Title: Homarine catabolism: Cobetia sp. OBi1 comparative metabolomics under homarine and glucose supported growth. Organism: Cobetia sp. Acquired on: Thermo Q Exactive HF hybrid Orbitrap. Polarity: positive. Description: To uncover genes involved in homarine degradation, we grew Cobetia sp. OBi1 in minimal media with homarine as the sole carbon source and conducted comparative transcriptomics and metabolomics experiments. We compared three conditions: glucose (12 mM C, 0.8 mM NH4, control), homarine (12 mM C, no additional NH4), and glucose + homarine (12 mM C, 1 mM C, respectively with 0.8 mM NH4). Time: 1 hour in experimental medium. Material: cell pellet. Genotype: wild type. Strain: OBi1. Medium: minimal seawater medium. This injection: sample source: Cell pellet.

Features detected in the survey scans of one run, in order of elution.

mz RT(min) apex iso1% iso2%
279.171 1.71 1.2e4 - -
191.164 1.71 1.2e4 - -
105.034 1.71 9.1e3 - -
172.170 1.71 8.6e3 - -
113.060 1.72 2.8e4 - -
192.138 1.72 1.9e4 - -
207.159 1.72 1.7e4 - -
262.165 1.72 1.5e4 - -
111.081 1.72 1.3e4 - -
224.186 1.72 1.1e4 - -
208.191 1.72 8.7e3 - -
139.018 1.72 8.1e3 - -
183.138 1.72 7.9e3 - -
251.186 1.74 6.2e4 21 -
123.081 1.74 2.2e4 - -
245.186 1.74 1.8e4 - -
149.060 1.74 1.8e4 - -
350.218 1.74 1.5e4 - -
107.071 1.74 1.3e4 - -
121.101 1.74 1.1e4 - -
608.385 1.74 7.6e3 - -
180.160 1.76 5.6e4 - -
299.110 1.76 4.2e4 - -
277.129 1.76 4.2e4 - -
259.118 1.76 1.3e4 - -
364.197 1.76 1.2e4 - -
209.154 1.76 1.1e4 - -
164.107 1.76 1.1e4 - -
234.134 1.76 1.0e4 - -
335.181 1.76 9.4e3 - -
304.285 1.76 7.9e3 - -
124.112 1.76 7.8e3 - -
305.244 1.76 7.6e3 - -
136.112 1.77 1.2e4 - -
169.122 1.77 1.1e4 - -
191.092 1.77 8.3e3 - -
302.244 1.79 2.6e4 - -
246.170 1.79 1.4e4 - -
318.191 1.79 1.3e4 - -
150.091 1.79 1.2e4 - -
130.123 1.79 1.1e4 - -
123.117 1.79 1.1e4 - -
119.086 1.79 1.1e4 - -
146.118 1.79 1.0e4 - -
155.107 1.79 8.8e3 - -
227.164 1.79 8.4e3 - -
150.128 1.79 7.9e3 - -
180.102 1.81 5.5e4 - -
260.186 1.81 2.8e4 - -
149.117 1.81 2.1e4 - -
198.185 1.81 2.1e4 - -
564.359 1.81 1.7e4 - -
73.065 1.81 1.5e4 - -
266.173 1.81 1.4e4 - -
288.944 1.81 1.3e4 - -
144.928 1.81 1.2e4 - -
352.233 1.81 1.2e4 - -
208.170 1.81 1.1e4 - -
180.175 1.81 1.1e4 - -
186.185 1.81 7.9e3 - -
120.081 1.83 2.8e4 - -
220.133 1.83 1.7e4 - -
237.170 1.83 1.4e4 - -
216.196 1.83 9.5e3 - -
476.307 1.84 4.4e4 - -
520.333 1.84 2.5e4 33 -
188.958 1.84 2.2e4 - -
190.957 1.84 2.0e4 - -
183.102 1.84 1.3e4 - -
330.264 1.84 8.6e3 - -
172.097 1.84 7.5e3 - -
432.281 1.86 7.7e4 20 -
174.149 1.86 5.5e4 - -
156.138 1.86 1.4e4 - -
257.223 1.86 1.2e4 - -
286.157 1.86 1.0e4 - -
304.212 1.86 8.2e3 - -
164.074 1.88 3.1e4 - -
210.170 1.88 2.2e4 - -
187.079 1.88 1.5e4 - -
385.111 1.89 6.0e4 13 -
383.103 1.89 5.4e4 19 -
193.144 1.89 3.9e4 - -
231.171 1.89 1.9e4 - -
238.201 1.89 1.5e4 - -
407.093 1.89 1.4e4 - -
400.130 1.89 1.4e4 - -
186.149 1.89 8.2e3 - -
135.102 1.91 5.5e4 - -
218.175 1.91 1.8e4 - -
152.128 1.91 1.6e4 - -
402.137 1.91 1.5e4 - -
405.086 1.91 1.2e4 - -
223.154 1.91 1.1e4 - -
212.165 1.93 2.8e4 - -
327.201 1.93 2.4e4 - -
275.233 1.93 1.9e4 - -
165.113 1.93 1.2e4 - -
172.133 1.93 1.0e4 - -
520.355 1.93 9.0e3 - -
189.020 1.93 8.3e3 - -
230.175 1.95 2.9e4 - -
106.066 1.95 2.4e4 - -
219.113 1.95 2.2e4 - -
202.087 1.95 1.8e4 - -
347.243 1.95 1.6e4 - -
262.238 1.95 1.4e4 - -
134.090 1.95 1.3e4 - -
158.097 1.95 1.0e4 - -
154.123 1.95 9.2e3 - -
482.406 1.95 7.8e3 - -
112.062 1.96 7.1e4 - -
96.056 1.96 3.2e4 - -
144.081 1.96 2.2e4 - -
120.056 1.96 1.7e4 - -
108.058 1.96 1.1e4 - -
156.081 1.96 1.0e4 - -
105.070 1.96 8.8e3 - -
97.051 1.96 8.6e3 - -
475.298 1.96 8.3e3 - -
315.109 1.96 8.0e3 - -
144.102 1.96 7.7e3 - -
195.082 1.98 6.6e4 - -
135.097 1.98 8.2e3 - -
101.116 1.98 7.8e3 - -
114.128 1.98 7.8e3 - -
283.175 2.00 5.0e4 - -
163.123 2.00 1.7e4 - -
196.097 2.01 7.2e4 13 -
136.076 2.01 2.4e4 - -
125.096 2.01 1.9e4 - -
209.139 2.01 1.3e4 - -
150.027 2.01 8.9e3 - -
192.160 2.03 4.3e4 - -
143.107 2.03 3.4e4 - -
185.118 2.03 1.1e4 - -
122.060 2.03 9.1e3 - -
179.128 2.03 8.5e3 - -
179.070 2.03 7.5e3 - -
343.296 2.05 3.7e4 - -
248.186 2.05 2.4e4 - -
137.060 2.05 1.2e4 - -
240.233 2.05 8.8e3 - -
167.107 2.07 2.3e4 - -
141.091 2.07 8.5e3 - -
284.207 2.08 1.1e4 - -
217.155 2.08 1.1e4 - -
199.144 2.08 9.7e3 - -
128.144 2.08 8.8e3 - -
218.212 2.08 8.8e3 - -
358.234 2.08 8.3e3 - -
296.141 2.10 1.5e4 - -
210.107 2.10 1.2e4 - -
198.149 2.12 3.6e4 - -
287.114 2.12 1.1e4 - -
371.327 2.12 8.6e3 - -
474.894 2.12 8.2e3 - -
469.939 2.12 8.0e3 - -
344.207 2.13 2.7e4 - -
216.160 2.13 2.4e4 - -
261.218 2.13 2.0e4 - -
299.149 2.13 1.8e4 - -
148.061 2.13 1.4e4 - -
200.071 2.13 1.3e4 - -
321.131 2.13 1.2e4 - -
99.100 2.13 8.9e3 - -
183.150 2.13 8.2e3 - -
135.081 2.13 8.1e3 - -
316.176 2.13 7.8e3 - -
101.060 2.13 7.8e3 - -
316.321 2.13 7.5e3 - -
214.050 2.15 1.8e4 - -
384.146 2.15 8.6e3 - -
255.091 2.17 2.2e4 - -
177.112 2.17 1.2e4 - -
240.181 2.18 3.7e4 - -
237.124 2.18 2.6e4 - -
318.028 2.18 1.4e4 - -
536.166 2.18 8.5e3 - -
141.066 2.20 4.6e4 - -
273.091 2.20 1.4e4 - -
263.139 2.20 1.1e4 - -
364.233 2.20 7.6e3 - -
123.081 2.22 2.2e4 - -
142.086 2.22 1.5e4 - -
409.166 2.22 1.4e4 - -
341.093 2.23 6.7e4 - -
261.121 2.23 3.9e4 - -
285.201 2.23 3.3e4 - -
181.026 2.23 2.6e4 - -
285.131 2.23 1.8e4 - -
85.040 2.23 1.1e4 - -
464.235 2.23 1.1e4 - -
228.233 2.23 7.9e3 - -
147.055 2.25 6.6e4 - -
229.155 2.25 6.5e4 - -
254.150 2.25 4.0e4 - -
227.139 2.25 2.6e4 - -
315.158 2.25 2.5e4 - -
308.207 2.25 2.3e4 - -
